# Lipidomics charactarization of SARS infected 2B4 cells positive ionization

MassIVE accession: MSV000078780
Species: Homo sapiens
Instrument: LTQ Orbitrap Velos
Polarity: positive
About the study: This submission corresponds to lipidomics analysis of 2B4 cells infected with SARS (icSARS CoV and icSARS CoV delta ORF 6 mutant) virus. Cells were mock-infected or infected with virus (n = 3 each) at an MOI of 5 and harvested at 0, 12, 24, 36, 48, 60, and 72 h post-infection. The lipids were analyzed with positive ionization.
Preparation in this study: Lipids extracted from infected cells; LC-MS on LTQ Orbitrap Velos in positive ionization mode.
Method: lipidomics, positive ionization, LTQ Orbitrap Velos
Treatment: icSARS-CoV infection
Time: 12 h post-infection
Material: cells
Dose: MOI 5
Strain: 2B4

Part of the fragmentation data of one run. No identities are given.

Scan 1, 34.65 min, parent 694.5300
strong (>30%): 184.0243 185.0161
medium (5-30%): 186.0114 638.4944 336.2133 337.3049 676.4907
weak (<5%): 359.2257 570.4695

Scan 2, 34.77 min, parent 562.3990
strong (>30%): 298.2868
medium (5-30%): 544.5023 291.1854 280.2160 545.4481 263.1777 506.4081
weak (<5%): 245.2549

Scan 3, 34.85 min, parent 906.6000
strong (>30%): 888.8154 646.5844 607.6523
medium (5-30%): 645.5339 283.0572 846.6910 847.5991 821.7679 870.7450 889.7655 341.2168 885.8849 650.6095 882.9937 605.5976 887.6086 728.6512 860.4989 774.8377 784.7280 612.2496 820.5168

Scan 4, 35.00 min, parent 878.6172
strong (>30%): 819.5140 860.6313
medium (5-30%): 536.4901 695.5491 605.6226 579.6012 577.5864 861.8265 578.5935 820.6249
weak (<5%): 184.0910 554.5717 698.6654 604.6628 693.6562 679.6907

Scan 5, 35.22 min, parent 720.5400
strong (>30%): 184.0189
medium (5-30%): 185.0248 362.2095 702.5425 186.0329 359.2401

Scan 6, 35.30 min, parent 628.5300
strong (>30%): 341.2760 342.2743
medium (5-30%): 611.1637 269.1803
weak (<5%): 203.1273 254.1985 270.1762 343.2498 340.1222

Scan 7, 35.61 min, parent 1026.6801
strong (>30%): 1008.6840
medium (5-30%): 540.6038 521.5767 864.6732 539.3677 702.7368 520.5859 522.5419 683.8733 1009.7125 841.5853
weak (<5%): 846.6550 991.6199 682.6965 966.5525 769.4288 982.5704 1017.2811 863.9523 926.5274 803.1058 504.5469

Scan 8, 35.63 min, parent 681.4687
strong (>30%): 663.4584 561.3691 625.3896 543.3645
medium (5-30%): 545.3625 557.4751 607.4872 624.4163 501.5831 597.4129 259.0474 411.2563 393.3049
weak (<5%): 277.0473 199.1199 251.0944 229.0579 664.5021 569.3958 183.9594 279.0687 397.2519

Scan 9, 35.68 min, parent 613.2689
strong (>30%): 596.1522 557.3671 239.1672
medium (5-30%): 339.9710 327.2597 501.3701 594.7701 556.4095
weak (<5%): 596.7747 269.2063 358.0600

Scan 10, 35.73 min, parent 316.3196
strong (>30%): 270.2356 298.1885 106.1233
medium (5-30%): 260.2372 299.2151 256.1959 188.2218 232.0996 310.1100 259.2529 274.2224 285.9839
weak (<5%): 280.2275 296.2843 201.9568 155.0331 160.0100 271.1793 152.1147 231.1899

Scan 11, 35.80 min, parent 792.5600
strong (>30%): 607.6133
medium (5-30%): 184.0383 606.6336 651.5925 605.6176 774.6705
weak (<5%): 733.5997 184.9364 608.5414

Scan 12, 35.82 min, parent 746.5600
strong (>30%): 184.0069 388.2512
medium (5-30%): 184.9771 605.5492 728.5011 359.2176 386.2157 185.9935
weak (<5%): 622.6066 729.5039 362.2401

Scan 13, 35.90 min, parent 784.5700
strong (>30%): 183.9919
medium (5-30%): 184.9750 643.5348 185.9900 766.5659 599.6155
weak (<5%): 725.6317 697.5389 767.6343 577.5706

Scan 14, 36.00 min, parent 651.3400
strong (>30%): 595.3674 634.3085 295.2694
medium (5-30%): 321.9569 633.6815 341.2582 539.2930
weak (<5%): 184.0110 277.2351 357.0499 193.0463 594.3958 459.2818 632.6879 403.2108

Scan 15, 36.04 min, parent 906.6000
strong (>30%): 646.6210 888.8182 889.8500
medium (5-30%): 821.6747 283.1264 605.6879 880.8784 184.0152 624.4041 847.6736 645.5322 582.6921 766.6731 836.5561 607.7161 626.6039 808.7347 707.8239 687.4465 896.9380 805.3749 414.7092

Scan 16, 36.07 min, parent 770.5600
strong (>30%): 184.0254
medium (5-30%): 629.5670 185.0549 186.0333 752.5168 646.5345 753.6734
weak (<5%): 711.5336 628.5941 627.6921 727.6320

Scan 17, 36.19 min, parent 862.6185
strong (>30%): 184.0723 207.9970 236.0283
medium (5-30%): 775.5189 120.9655 677.5381 264.2668
weak (<5%): 283.0141 378.7845 277.3449 345.0334 605.0866 190.9004 463.0910 565.1265

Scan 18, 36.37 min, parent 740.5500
strong (>30%): 599.5077 184.0118
medium (5-30%): 681.4830 598.5244 597.5176 723.4218
weak (<5%): 600.2036 557.4860 722.4788

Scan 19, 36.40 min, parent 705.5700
strong (>30%): 184.0208
medium (5-30%): 185.0101 687.6016 185.9896
weak (<5%): 649.5180

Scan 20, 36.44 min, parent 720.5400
strong (>30%): 184.0049 336.1816
medium (5-30%): 385.2401 184.9886 702.5137 364.2350 185.9841 362.2257 579.4810 596.4941
weak (<5%): 360.2031 357.2738 359.3526 238.2766 535.5279 664.5604 703.5317

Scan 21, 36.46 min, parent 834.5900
strong (>30%): 184.0135 747.5098 649.5568
medium (5-30%): 184.9998 816.6216 748.4948 647.4887 186.0013 627.6184
weak (<5%): 676.5774 689.6061 563.4487 775.5829 207.9750 508.3685 675.5778 692.6160 817.5955 774.4401 736.6210

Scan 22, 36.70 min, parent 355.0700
strong (>30%): 266.9762
medium (5-30%): 299.1567 284.9658 298.1547 338.9420 337.2391
weak (<5%): 269.0634

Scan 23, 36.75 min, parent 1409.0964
strong (>30%): 889.6339 706.5819 703.5994
medium (5-30%): 705.7506 704.6152 888.7019 720.5723 887.6910
weak (<5%): 886.7505 717.6034 685.6301 890.4581

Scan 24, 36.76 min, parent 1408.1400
strong (>30%): 704.6124 887.6790 705.5889 703.6047 888.6997
medium (5-30%): 886.6936
weak (<5%): 718.6665 719.7135 686.6798 807.7637

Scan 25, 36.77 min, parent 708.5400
strong (>30%): 184.0726
medium (5-30%): 185.0762 186.0769 124.9993

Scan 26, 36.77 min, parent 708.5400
strong (>30%): 184.0302 185.0070
medium (5-30%): 186.0024
weak (<5%): 652.4642 350.2125

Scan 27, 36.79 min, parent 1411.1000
strong (>30%): 890.6521 891.6509 707.5699 704.6241 706.5605 708.5470 889.6647 705.6369 703.6039
medium (5-30%): 721.5844 720.6938
weak (<5%): 888.9231 722.5406 718.7151 719.6461 1352.1879 686.6389

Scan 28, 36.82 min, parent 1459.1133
strong (>30%): 939.6465 756.5820 703.6100
medium (5-30%): 770.6337
weak (<5%): 940.3733 717.6399 880.6127

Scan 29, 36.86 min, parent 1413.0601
strong (>30%): 707.5677 706.6003
medium (5-30%): 721.5820 720.5898 890.7413 705.8895 1354.0436
weak (<5%): 892.7190 889.6069 708.5905 891.7268 709.5657 704.6972

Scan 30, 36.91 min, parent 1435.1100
strong (>30%): 915.6610 732.6003 703.6158
medium (5-30%): 914.6742 746.6992 731.6121 704.6395
weak (<5%): 913.7001 730.6700 685.6006 717.6403 705.6532

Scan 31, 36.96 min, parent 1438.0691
strong (>30%): 732.5770 706.5724
medium (5-30%): 720.5870 746.5743 917.7562 731.6074 915.6342 734.6438 889.6060 1379.1659 704.6509 705.6607 733.6066
weak (<5%): 707.6305 916.6747 918.7223 735.6639 708.5864 703.6144

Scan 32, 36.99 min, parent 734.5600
strong (>30%): 184.0161
medium (5-30%): 185.0107 376.2340 186.0068
weak (<5%): 359.2402 716.5049

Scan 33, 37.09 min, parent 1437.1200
strong (>30%): 916.6672 917.6631 733.5862 704.6222 734.5947 732.5613 703.5951 915.6592 705.6195
medium (5-30%): 731.5866 730.6013 707.5579 706.5436 747.5997 748.6454
weak (<5%): 746.6381 1378.0776 717.7041 686.6843 857.6852 721.5729 718.6990

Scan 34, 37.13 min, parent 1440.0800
strong (>30%): 733.6097 707.5891 734.5985 706.5745 732.5774 708.5797
medium (5-30%): 747.6179 721.6075 1381.1265 748.6892 720.5886 722.6129 746.6877 916.7382 890.6646
weak (<5%): 917.7086 891.6791 889.6901 915.7379 735.5791 918.7849

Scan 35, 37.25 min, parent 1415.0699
strong (>30%): 707.5886 708.6028 709.5748 706.5876
medium (5-30%): 722.5876 721.6335 720.6797 891.7400 723.6034 1356.1116
weak (<5%): 892.7484 890.6746 793.6715

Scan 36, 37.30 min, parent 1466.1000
strong (>30%): 733.6089 734.6141 732.6096
medium (5-30%): 747.6380 748.6335 746.6831 1407.1331 760.7317 916.7085 706.5786
weak (<5%): 917.6809 915.7266 707.6407 759.6493

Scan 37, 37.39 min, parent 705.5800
strong (>30%): 184.0724
medium (5-30%): 185.0760 186.0766

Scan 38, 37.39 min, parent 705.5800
strong (>30%): 184.0228 185.0064
medium (5-30%): 687.6277 186.0407

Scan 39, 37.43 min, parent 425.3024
strong (>30%): 369.2539 203.1141
medium (5-30%): 257.0966 313.1544 175.1058 233.1423
weak (<5%): 407.2836 204.1141 368.2635 397.3153 243.0784 165.0529 205.1284 221.2024

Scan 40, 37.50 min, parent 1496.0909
strong (>30%): 765.5994 764.6202 732.6042 733.5935
medium (5-30%): 778.5809 779.7015 746.6182 747.6924 1438.1536 791.7083 977.8119 916.7009 794.7021 706.5963 790.6594
weak (<5%): 915.7552 947.7349 948.7297 707.6121 703.7311

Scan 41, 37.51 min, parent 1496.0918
strong (>30%): 764.5927 732.5804
medium (5-30%): 778.6310 746.6728 915.7257 790.6229
weak (<5%): 947.7712 1437.1455 706.6436 733.5054

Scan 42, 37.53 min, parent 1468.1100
strong (>30%): 734.6390 735.6229 733.6204
medium (5-30%): 732.6179 736.7037 765.6103 948.6848 764.5980 748.6438 947.7128 703.6788 704.6674 747.7150 749.6183 1409.2025 918.7708
weak (<5%): 760.6926 707.6249 750.6553 917.7288 746.7328 761.6956

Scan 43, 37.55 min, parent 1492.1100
strong (>30%): 759.6206 760.6338 733.5958 732.5786 758.6025 734.5881
medium (5-30%): 747.6015 1433.1575 773.6487 746.5878 774.6454 748.6553 942.7042 772.6192 916.6272 943.6733
weak (<5%): 915.6642 941.7502 917.7281

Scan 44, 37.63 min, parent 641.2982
strong (>30%): 624.2105 267.2217
medium (5-30%): 339.9990 584.3444 585.3262
weak (<5%): 249.2081 622.6119 624.8679 583.4752

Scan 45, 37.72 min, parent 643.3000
strong (>30%): 626.2939 267.2505
medium (5-30%): 625.2921 269.2491 268.2563 342.0048 340.0114
weak (<5%): 341.0889 586.4814 587.4573

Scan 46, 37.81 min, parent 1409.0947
strong (>30%): 889.6244 706.5794 703.6621
medium (5-30%): 720.6687
weak (<5%): 677.7745 717.6519 732.6501 1350.2329 705.7661

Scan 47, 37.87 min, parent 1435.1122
strong (>30%): 915.6494 732.5797 703.6212
medium (5-30%): 746.7028
weak (<5%): 717.6172 733.5022

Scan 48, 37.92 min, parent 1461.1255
strong (>30%): 941.6973 758.6165 703.6215
medium (5-30%): 915.6938 732.6110 729.6419 772.6666
weak (<5%): 717.6021 861.6871 754.7219 942.6484 728.5739 1402.1732

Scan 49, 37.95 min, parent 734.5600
strong (>30%): 184.0307 185.0414
medium (5-30%): 186.0250

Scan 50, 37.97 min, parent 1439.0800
strong (>30%): 733.5703 706.5708 732.5743 707.5527
medium (5-30%): 747.5865 721.5590 746.5985 720.5879 1380.0825 890.6444 915.7538 889.6195
weak (<5%): 916.6274 734.4575 708.5121

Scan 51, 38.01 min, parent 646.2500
strong (>30%): 629.3528 628.5325 627.6180 590.4513 364.3302 589.5241
medium (5-30%): 270.3155 281.1879 637.3623 601.4860 611.0871 309.2821 343.0768 336.2635 638.2687 363.4367 267.2990 504.5068 548.6044 524.9568 342.2392 283.1363

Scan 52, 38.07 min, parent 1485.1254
strong (>30%): 965.6814 782.6063 703.6157
medium (5-30%): 796.6643
weak (<5%): 752.6738 753.6016 732.5830 717.6794 733.6295 783.6047 966.6576

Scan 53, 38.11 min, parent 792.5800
strong (>30%): 183.9982 607.5872
medium (5-30%): 651.5452 606.5639 184.9744
weak (<5%): 605.6661 733.5157 774.5793

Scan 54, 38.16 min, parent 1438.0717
strong (>30%): 732.6100 706.5985
medium (5-30%): 720.5743 746.6063 1379.1643
weak (<5%): 915.6593 889.6332 705.7360 733.6302 734.6044 917.6732

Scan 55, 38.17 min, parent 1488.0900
strong (>30%): 782.6040 706.5883
medium (5-30%): 796.6292 720.6031 756.5757 732.6578 965.7048 1429.1034
weak (<5%): 783.6463 889.7472 967.7483 784.6599 705.6022 966.7488 758.5681

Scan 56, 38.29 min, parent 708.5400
strong (>30%): 184.0724
medium (5-30%): 185.0759 186.0768
weak (<5%): 124.9992

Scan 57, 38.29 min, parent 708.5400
strong (>30%): 184.0398 185.0314
medium (5-30%): 186.0269
weak (<5%): 652.4438

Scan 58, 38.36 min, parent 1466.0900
strong (>30%): 733.6248 732.6112 734.6049
medium (5-30%): 747.6444 748.7084 746.6757 1407.1132 916.7041
weak (<5%): 707.5757 917.6765 759.6763 706.5232 915.6118 758.6952

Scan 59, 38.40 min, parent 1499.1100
strong (>30%): 767.6160 766.6133 732.5912 733.5884
medium (5-30%): 747.6331 1440.1306 746.6214 781.7430 780.6162 916.6949 782.6853
weak (<5%): 717.5884 716.5802 783.7214 792.6774 949.8273 915.7305 793.7307 965.6592 852.6538 734.6311

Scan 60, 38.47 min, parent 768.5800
strong (>30%): 183.9999
medium (5-30%): 185.0088 627.5609 186.0221
weak (<5%): 625.5428

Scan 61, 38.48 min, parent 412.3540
strong (>30%): 339.1561 395.3379 394.3992 283.1346
medium (5-30%): 356.2823 357.2311
weak (<5%): 370.1776 337.6943 352.3687 355.3279 325.1575 340.1568 359.8331

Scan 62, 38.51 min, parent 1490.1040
strong (>30%): 758.6113 732.5913
medium (5-30%): 772.6035 746.5947 1431.0653 915.6965
weak (<5%): 941.7081 783.6252 784.6570 707.5444 706.5989

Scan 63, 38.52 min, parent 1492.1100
strong (>30%): 759.6372 733.5939 760.6191 732.5975 758.6082 734.6174
medium (5-30%): 773.6630 747.7303 1433.2010 774.6536 772.7529 748.6989 746.6637 942.6936
weak (<5%): 943.7419 916.7147 915.8314 917.7228
